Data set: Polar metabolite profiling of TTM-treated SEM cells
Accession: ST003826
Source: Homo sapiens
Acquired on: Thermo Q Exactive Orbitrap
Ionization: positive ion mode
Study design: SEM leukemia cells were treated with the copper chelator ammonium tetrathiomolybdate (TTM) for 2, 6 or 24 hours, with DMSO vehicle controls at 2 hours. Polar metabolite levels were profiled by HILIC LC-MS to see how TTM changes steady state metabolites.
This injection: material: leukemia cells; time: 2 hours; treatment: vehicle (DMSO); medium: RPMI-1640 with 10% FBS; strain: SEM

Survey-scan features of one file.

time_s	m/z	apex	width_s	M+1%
386	838.915	1.6e5	31	-
386	128.144	1.4e5	18	-
387	513.088	8.5e5	76	23
387	250.052	3.0e5	45	-
387	178.123	2.9e5	36	-
387	120.062	1.4e5	7	-
387	297.193	1.1e5	15	-
387	445.384	1.0e5	16	-
389	181.029	1.6e5	20	-
390	311.038	1.5e5	14	-
392	172.025	4.8e5	13	-
392	289.056	4.7e5	28	-
392	273.072	2.8e5	10	-
392	263.158	1.9e5	15	-
392	380.120	1.9e5	18	-
392	116.046	1.8e5	14	-
392	96.081	1.1e5	6	-
393	262.129	9.1e5	10	-
393	227.087	7.3e5	24	-
393	355.115	5.9e5	12	-
393	283.093	3.8e5	13	-
393	242.114	2.8e5	14	-
393	281.077	2.8e5	14	-
393	337.054	2.6e5	8	-
393	357.130	2.1e5	22	-
393	365.998	2.1e5	10	-
393	122.060	1.5e5	31	-
393	300.119	1.5e5	12	-
393	361.125	1.2e5	9	-
394	271.093	9.0e5	10	-
394	367.006	8.9e5	9	16
394	286.104	6.4e5	13	-
394	130.050	6.3e5	12	-
394	385.125	5.6e5	13	-
394	288.120	5.5e5	9	-
394	257.077	5.5e5	9	-
394	267.098	4.7e5	14	-
394	275.077	4.1e5	10	-
394	214.083	4.1e5	9	-
394	315.072	3.4e5	12	-
394	305.135	3.4e5	73	-
394	170.093	3.2e5	13	-
394	268.093	2.6e5	9	-
394	319.066	2.5e5	9	-
394	295.093	2.5e5	21	-
394	212.067	2.0e5	7	-
394	329.099	2.0e5	32	-
394	386.109	2.0e5	23	-
394	266.087	1.9e5	10	-
394	348.093	1.9e5	21	-
394	265.094	1.9e5	8	-
394	297.060	1.8e5	9	-
394	164.092	1.6e5	22	-
394	340.104	1.5e5	10	-
394	422.131	1.5e5	14	-
394	338.088	1.5e5	9	-
394	302.135	1.4e5	51	-
394	282.098	1.4e5	12	-
394	314.135	1.4e5	9	-
394	193.061	1.4e5	9	-
394	339.119	1.4e5	24	-
394	348.995	1.4e5	6	-
394	247.093	1.3e5	8	-
394	266.067	1.3e5	16	-
394	338.109	1.3e5	7	-
395	228.087	9.3e5	22	-
395	144.066	6.2e5	14	-
395	212.056	6.0e5	9	-
395	316.103	4.9e5	29	-
395	188.092	4.5e5	24	-
395	146.082	4.4e5	20	-
395	314.088	4.3e5	28	-
395	211.072	4.0e5	15	-
395	128.071	3.6e5	18	-
395	297.109	3.3e5	22	-
395	254.067	3.0e5	14	-
395	354.083	2.9e5	12	-
395	237.087	2.9e5	15	-
395	140.071	2.7e5	12	-
395	316.114	2.6e5	12	-
395	270.061	2.5e5	13	-
395	217.071	2.4e5	8	-
395	168.012	2.3e5	9	-
395	238.072	2.2e5	24	-
395	325.104	2.2e5	18	-
395	168.139	2.1e5	90	-
395	265.082	2.1e5	17	-
395	448.365	1.9e5	81	-
395	138.019	1.9e5	7	-
395	320.135	1.9e5	13	-
395	330.082	1.8e5	32	-
395	372.093	1.8e5	17	-
395	416.120	1.8e5	15	-
395	317.087	1.8e5	9	-
395	170.082	1.7e5	17	-
395	288.072	1.6e5	9	-
395	434.131	1.6e5	6	-
395	229.119	1.6e5	5	-
395	300.072	1.6e5	40	-
395	239.067	1.5e5	8	-
